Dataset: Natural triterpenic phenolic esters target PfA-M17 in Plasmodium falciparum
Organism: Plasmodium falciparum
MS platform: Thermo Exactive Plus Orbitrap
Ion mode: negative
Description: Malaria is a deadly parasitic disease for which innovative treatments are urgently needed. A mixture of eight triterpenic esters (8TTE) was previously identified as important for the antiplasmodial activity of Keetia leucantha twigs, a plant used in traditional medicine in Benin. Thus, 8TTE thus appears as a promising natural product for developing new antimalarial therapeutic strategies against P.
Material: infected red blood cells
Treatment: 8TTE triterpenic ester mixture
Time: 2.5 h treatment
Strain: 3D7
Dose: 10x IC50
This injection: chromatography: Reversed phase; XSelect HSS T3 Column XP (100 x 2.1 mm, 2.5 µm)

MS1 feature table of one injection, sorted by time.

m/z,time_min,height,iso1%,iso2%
496.412,20.06,3.3e6,29,-
606.486,20.06,1.5e6,37,-
263.165,20.06,1.1e6,-,-
441.370,20.06,8.2e5,-,-
372.259,20.06,5.7e5,-,-
424.271,20.06,4.8e5,-,-
301.205,20.07,3.1e6,20,34
403.237,20.07,1.0e6,-,-
640.491,20.07,9.4e5,38,-
492.381,20.07,8.7e5,36,-
407.328,20.07,5.8e5,-,-
306.208,20.08,3.6e6,20,-
354.265,20.08,3.1e6,18,-
378.265,20.08,1.2e6,23,-
345.240,20.08,1.1e6,-,-
284.187,20.08,9.1e5,-,-
307.203,20.08,8.8e5,-,-
407.255,20.08,7.0e5,-,-
410.303,20.08,6.3e5,-,-
592.543,20.08,5.3e5,-,-
348.218,20.09,1.6e6,19,-
288.218,20.09,1.5e6,18,-
286.202,20.09,1.4e6,-,-
375.250,20.09,6.8e5,-,-
350.281,20.09,4.7e5,-,-
409.307,20.10,4.2e6,24,-
304.169,20.10,9.8e5,-,-
495.344,20.10,6.5e5,-,-
386.303,20.10,6.2e5,-,-
297.218,20.11,3.0e6,17,-
386.292,20.11,7.1e5,-,-
389.266,20.11,5.3e5,-,-
335.271,20.11,1.9e6,21,-
465.370,20.11,1.8e6,30,-
554.527,20.11,1.4e6,35,-
526.386,20.11,1.3e6,29,-
423.287,20.11,1.3e6,27,-
253.192,20.11,7.7e5,-,-
493.329,20.11,7.5e5,-,-
454.329,20.11,6.4e5,-,-
384.276,20.11,6.4e5,-,-
344.200,20.11,5.2e5,-,-
479.386,20.12,2.0e6,-,-
264.197,20.12,1.5e6,19,-
339.302,20.12,8.3e5,-,-
373.263,20.12,8.2e5,-,-
341.197,20.12,5.0e5,-,-
298.239,20.12,4.7e5,-,-
358.260,20.14,2.8e6,21,-
372.287,20.14,1.3e6,-,-
365.281,20.15,2.7e6,22,-
302.234,20.15,2.5e6,17,-
480.389,20.15,5.5e5,-,-
361.271,20.16,3.3e6,19,-
401.258,20.16,2.0e6,21,33
461.303,20.16,1.0e6,28,-
398.291,20.16,8.0e5,-,-
320.200,20.17,9.7e5,-,-
592.433,20.17,8.4e5,43,-
650.512,20.17,8.0e5,29,-
301.250,20.17,4.9e5,-,-
292.192,20.18,4.0e6,17,-
338.270,20.18,1.5e6,22,-
373.234,20.18,1.1e6,-,-
430.329,20.18,9.7e5,-,-
569.454,20.18,6.3e5,-,-
465.297,20.19,1.2e6,26,-
378.338,20.19,5.8e5,-,-
297.207,20.19,4.8e5,-,-
433.271,20.20,5.6e5,-,-
390.248,20.20,5.2e5,-,-
567.438,20.21,1.6e6,32,-
346.240,20.21,1.5e6,-,-
433.345,20.21,8.0e5,-,-
393.276,20.22,5.3e6,25,-
371.291,20.22,4.8e6,21,-
318.184,20.22,3.3e6,17,34
370.260,20.22,2.6e6,20,-
296.223,20.22,2.3e6,18,-
509.360,20.22,2.2e6,26,-
453.297,20.22,2.0e6,26,-
347.234,20.22,1.6e6,22,-
484.376,20.22,1.3e6,24,-
378.265,20.22,1.3e6,23,-
313.214,20.22,1.2e6,-,-
562.422,20.22,1.1e6,36,-
367.213,20.22,1.0e6,-,-
654.543,20.22,9.3e5,38,-
312.182,20.22,6.7e5,-,-
400.234,20.22,6.5e5,-,-
424.307,20.22,5.6e5,-,-
251.176,20.22,5.5e5,-,-
460.332,20.22,4.9e5,-,-
311.271,20.22,4.8e5,-,-
609.521,20.22,4.8e5,-,-
481.401,20.23,1.7e6,29,-
405.276,20.23,1.5e6,32,-
341.225,20.23,6.6e5,-,-
482.360,20.23,6.2e5,-,-
448.307,20.24,1.1e6,25,-
330.265,20.25,7.5e5,-,-
553.422,20.25,6.2e5,-,-
417.276,20.25,5.0e5,-,-
368.292,20.25,4.9e5,-,-
270.207,20.25,4.3e6,17,-
429.297,20.25,3.5e6,26,-
465.370,20.25,2.8e6,28,-
380.244,20.25,2.0e6,22,-
412.271,20.25,1.8e6,21,-
405.253,20.25,1.5e6,15,23
596.428,20.25,6.6e5,-,-
277.228,20.25,6.5e5,-,-
398.255,20.26,3.4e6,-,-
455.313,20.26,1.4e6,-,-
515.334,20.26,7.0e5,-,-
546.428,20.26,6.3e5,-,-
447.323,20.26,5.9e5,-,-
401.302,20.27,2.8e6,21,-
408.276,20.27,2.7e6,23,-
416.265,20.27,1.4e6,25,-
353.317,20.27,1.2e6,23,-
537.427,20.27,1.1e6,30,-
473.279,20.27,8.4e5,-,-
497.323,20.27,6.5e5,-,-
497.396,20.27,5.9e5,-,-
302.189,20.28,2.0e6,20,34
345.231,20.28,1.8e6,17,32
288.218,20.28,1.7e6,19,-
533.432,20.28,1.7e6,35,-
493.365,20.28,1.0e6,31,-
431.291,20.28,7.0e5,-,-
362.254,20.28,6.5e5,-,-
551.443,20.28,6.3e5,-,-
444.308,20.28,5.3e5,-,-
309.255,20.29,3.3e6,18,-
360.254,20.29,4.8e5,-,-
310.239,20.30,1.1e6,18,-
283.239,20.31,5.1e6,18,-
463.318,20.31,3.4e6,29,-
387.287,20.31,2.4e6,22,-
469.328,20.31,1.7e6,24,-
437.302,20.31,1.5e6,29,-
580.433,20.31,9.2e5,38,-
439.273,20.31,6.3e5,-,-
471.308,20.31,5.0e5,-,-
389.258,20.32,5.1e6,18,32
350.234,20.32,3.2e6,20,-
441.333,20.32,1.7e6,28,-
568.542,20.32,9.1e5,42,-
401.266,20.32,9.0e5,-,-
619.436,20.33,1.9e6,34,-
391.274,20.33,9.3e5,-,-
415.354,20.33,4.8e5,-,-
334.239,20.34,1.2e6,-,-
416.321,20.34,8.1e5,-,-
455.422,20.34,6.8e5,-,-
264.169,20.35,6.2e5,-,-
329.245,20.36,1.0e6,-,-
399.258,20.36,7.5e5,-,-
410.303,20.36,7.4e5,-,-
346.202,20.36,5.6e5,-,-
277.181,20.36,4.7e5,-,-
335.234,20.37,4.6e6,20,-
385.307,20.37,1.6e6,22,-
443.385,20.37,7.6e5,25,-
433.247,20.37,7.2e5,-,-
297.255,20.39,4.2e6,17,-
466.365,20.39,1.4e6,29,-
333.232,20.39,2.9e6,-,-
435.286,20.39,2.3e6,26,-
335.229,20.39,9.1e5,-,-
479.313,20.39,8.9e5,26,-
434.291,20.39,7.1e5,-,-
415.309,20.39,6.4e5,-,-
333.227,20.39,6.2e5,-,-
420.276,20.39,5.7e5,-,-
340.213,20.40,2.0e6,22,-
461.302,20.40,1.5e6,27,-
375.242,20.40,1.1e6,-,-
457.329,20.40,5.9e5,-,-
414.334,20.41,2.3e6,26,-
465.297,20.41,1.5e6,33,26
279.244,20.41,8.4e5,-,-
354.313,20.41,8.3e5,26,-
297.153,20.41,7.8e5,-,-
390.290,20.41,6.3e5,-,-
437.338,20.42,2.5e6,26,-
308.223,20.42,1.1e6,22,-
263.165,20.43,3.5e6,-,-
364.261,20.43,5.7e5,-,-
407.281,20.43,5.6e5,-,-
354.265,20.44,4.6e6,-,-
262.181,20.45,3.2e6,19,-
400.271,20.45,6.0e5,-,-
265.181,20.45,5.5e5,-,-
570.449,20.46,7.4e5,38,-
471.380,20.47,8.8e5,32,-
624.496,20.47,6.5e5,35,-
332.224,20.48,3.8e6,-,-
376.232,20.48,2.6e6,14,-
375.236,20.48,1.3e6,-,-
331.260,20.48,9.7e5,-,-
331.229,20.48,7.9e5,-,-
469.437,20.48,6.2e5,-,-
343.297,20.49,3.2e6,19,-
368.244,20.49,2.7e6,21,-
250.181,20.50,1.5e6,17,-
347.234,20.50,9.7e5,29,-
336.255,20.50,9.3e5,-,-
608.501,20.50,5.4e5,38,-
397.307,20.51,3.6e6,25,-
407.292,20.51,2.2e6,25,-
467.313,20.51,1.1e6,26,-
393.349,20.51,1.1e6,29,-
267.208,20.52,4.3e6,16,-
425.339,20.52,3.3e6,27,-
373.263,20.52,8.7e5,-,-
447.308,20.52,6.3e5,-,-
428.265,20.52,5.5e5,-,-
340.249,20.53,4.0e6,19,-
455.386,20.53,2.5e6,28,-
414.298,20.53,1.9e6,23,-
371.328,20.53,9.3e5,25,-
411.359,20.53,7.9e5,-,-
401.258,20.53,6.7e5,-,-
457.291,20.53,6.2e5,-,-
413.283,20.53,5.7e5,-,-
365.281,20.54,2.4e6,24,-
422.292,20.54,1.0e6,-,-
307.239,20.54,9.4e5,22,-
321.219,20.54,5.7e5,-,-
676.163,20.54,5.1e5,-,-
375.265,20.55,2.5e6,24,-
323.271,20.55,5.7e5,-,-
298.239,20.56,1.3e6,20,-
535.376,20.56,6.1e5,-,-
526.459,20.56,5.3e5,33,-
481.401,20.58,2.5e6,31,-
320.223,20.58,1.7e6,20,-
355.268,20.58,9.5e5,-,-
302.234,20.59,3.7e6,16,-
346.203,20.59,1.1e6,23,-
477.334,20.59,9.2e5,-,-
389.281,20.59,7.2e5,31,-
429.370,20.59,5.8e5,-,-
405.313,20.59,5.1e5,-,-
346.260,20.60,3.8e6,20,-
416.266,20.60,1.2e6,22,-
366.265,20.60,6.3e5,-,-
523.375,20.61,3.4e6,31,5
454.329,20.61,6.9e5,27,-
309.174,20.62,9.0e5,-,-
349.250,20.63,2.5e6,21,-
269.212,20.63,9.6e5,19,-
316.249,20.63,7.9e5,21,-
679.385,20.63,6.0e5,40,-
491.349,20.63,5.8e5,-,-
331.239,20.63,5.4e5,-,-
461.323,20.63,4.7e5,-,-
254.249,20.64,8.6e5,-,-
370.260,20.65,2.2e6,23,-
447.361,20.65,6.6e5,-,-
385.343,20.66,3.4e6,25,-
441.333,20.66,2.1e6,27,-
383.292,20.66,2.1e6,22,-
419.292,20.66,1.9e6,19,-
476.386,20.66,1.3e6,33,20
252.161,20.66,1.0e6,-,-
410.292,20.66,5.9e5,-,-
463.301,20.66,5.3e5,-,-
454.337,20.66,4.8e5,-,-
406.237,20.66,4.7e5,-,-
483.344,20.67,5.1e6,27,5
427.281,20.67,4.6e6,24,7
353.317,20.67,1.7e6,22,-
452.386,20.67,1.6e6,29,-
389.258,20.67,1.6e6,19,30
449.302,20.67,1.5e6,-,-
511.375,20.67,6.5e5,27,-
403.237,20.67,6.2e5,-,-
321.255,20.68,6.0e5,-,-
348.255,20.69,2.3e6,21,-
321.218,20.70,6.4e5,-,-
415.318,20.70,3.8e6,24,-
361.263,20.70,3.7e6,20,33
325.286,20.70,3.0e6,21,-
355.297,20.70,2.0e6,20,-
391.274,20.70,1.2e6,17,28
413.338,20.70,9.9e5,28,-
445.307,20.70,8.9e5,-,-
388.226,20.70,8.6e5,20,31
310.239,20.70,7.0e5,-,-
443.313,20.70,6.5e5,29,-
386.292,20.71,4.0e6,24,-
455.422,20.71,2.2e6,28,-
453.370,20.71,1.3e6,28,-
279.233,20.71,1.0e6,21,-
325.184,20.71,6.4e5,-,-
440.302,20.71,5.9e5,-,-
346.241,20.71,5.3e5,-,-
465.333,20.72,2.4e6,27,-
311.169,20.72,1.3e6,19,-
296.223,20.74,3.7e6,20,-
302.234,20.75,2.0e6,18,-
357.240,20.76,1.8e6,21,-
277.181,20.76,1.0e6,21,-
400.326,20.77,1.0e6,-,-
439.282,20.77,9.5e5,25,17
353.200,20.77,5.8e5,-,-
415.354,20.77,4.9e5,-,-
428.349,20.78,5.2e6,27,-
379.260,20.78,1.1e6,20,-
421.380,20.78,7.4e5,27,-
459.300,20.78,7.2e5,25,25
451.354,20.78,6.8e5,25,-
368.328,20.78,5.9e5,-,-
466.365,20.79,1.1e6,28,-
404.305,20.79,9.1e5,-,-
379.297,20.79,9.1e5,-,-
596.574,20.79,7.1e5,43,-
492.406,20.79,4.9e5,33,-
262.181,20.80,2.5e6,17,-
271.228,20.80,9.1e5,17,-
256.192,20.81,1.6e6,14,-
424.355,20.81,4.9e5,-,-
322.239,20.82,1.3e6,19,-
373.307,20.82,1.1e6,22,-
321.232,20.82,8.7e5,-,-
399.323,20.83,4.0e6,-,-
439.318,20.83,3.8e6,25,-
449.302,20.83,2.3e6,26,-
447.308,20.83,1.4e6,-,-
403.297,20.83,1.1e6,-,-
493.365,20.83,8.2e5,27,-
473.323,20.83,6.7e5,-,-
293.187,20.83,5.7e5,-,-
816.576,20.83,5.5e5,54,-
285.255,20.83,5.2e5,-,-
413.375,20.84,8.5e5,28,-
380.281,20.84,7.1e5,-,-
373.263,20.85,7.3e5,-,-
359.255,20.87,4.3e6,19,-
481.329,20.87,2.5e6,29,-
357.312,20.87,1.6e6,23,-
445.307,20.87,1.3e6,26,-
455.349,20.87,1.2e6,25,-
417.334,20.87,9.4e5,23,-
414.286,20.87,7.2e5,-,-
389.291,20.87,5.6e5,-,-
392.245,20.87,5.6e5,-,-
269.223,20.88,4.6e6,17,-
264.197,20.88,1.3e6,17,-
352.249,20.89,1.8e6,22,-
469.328,20.89,1.7e6,27,-
536.407,20.89,4.7e5,-,-
404.269,20.90,1.1e6,-,-
456.345,20.90,7.0e5,23,-
412.271,20.91,3.6e6,24,-
469.365,20.92,1.9e6,26,-
407.328,20.92,1.8e6,25,-
390.265,20.92,1.6e6,24,-
345.248,20.92,6.6e5,38,-
453.334,20.93,2.5e6,26,-
451.318,20.93,1.4e6,27,-
432.385,20.94,1.8e6,32,-
482.360,20.95,6.3e5,-,-
342.265,20.96,2.4e6,20,-
429.333,20.97,2.9e6,26,6
443.385,20.97,2.4e6,30,-
443.305,20.97,1.2e6,29,28
431.313,20.97,7.0e5,-,-
483.380,20.98,1.3e6,28,-
430.281,20.99,2.5e6,26,-
623.511,20.99,8.4e5,39,-
363.266,20.99,5.7e5,-,-
341.281,21.00,5.1e6,20,-
258.207,21.00,2.0e6,15,-
568.433,21.00,1.3e6,37,-
435.286,21.00,8.3e5,25,24
459.308,21.00,5.5e5,-,-
537.391,21.00,4.8e5,32,-
468.333,21.01,6.3e5,23,-
293.179,21.01,4.0e6,15,4
713.580,21.01,3.0e6,42,9
477.316,21.01,1.7e6,23,-
476.320,21.01,8.7e5,-,-
250.145,21.01,8.5e5,-,-
626.511,21.02,2.6e6,36,-
343.260,21.02,2.4e6,17,-
357.276,21.02,1.6e6,20,-
743.591,21.02,1.3e6,43,-
432.313,21.02,1.2e6,15,96
407.268,21.02,8.9e5,20,26
461.324,21.02,6.8e5,-,-
376.262,21.02,6.6e5,-,-
727.596,21.02,5.3e5,35,-
334.239,21.03,2.8e6,22,-
656.522,21.04,1.8e6,37,-
389.252,21.04,1.0e6,17,30
499.376,21.04,7.2e5,33,-
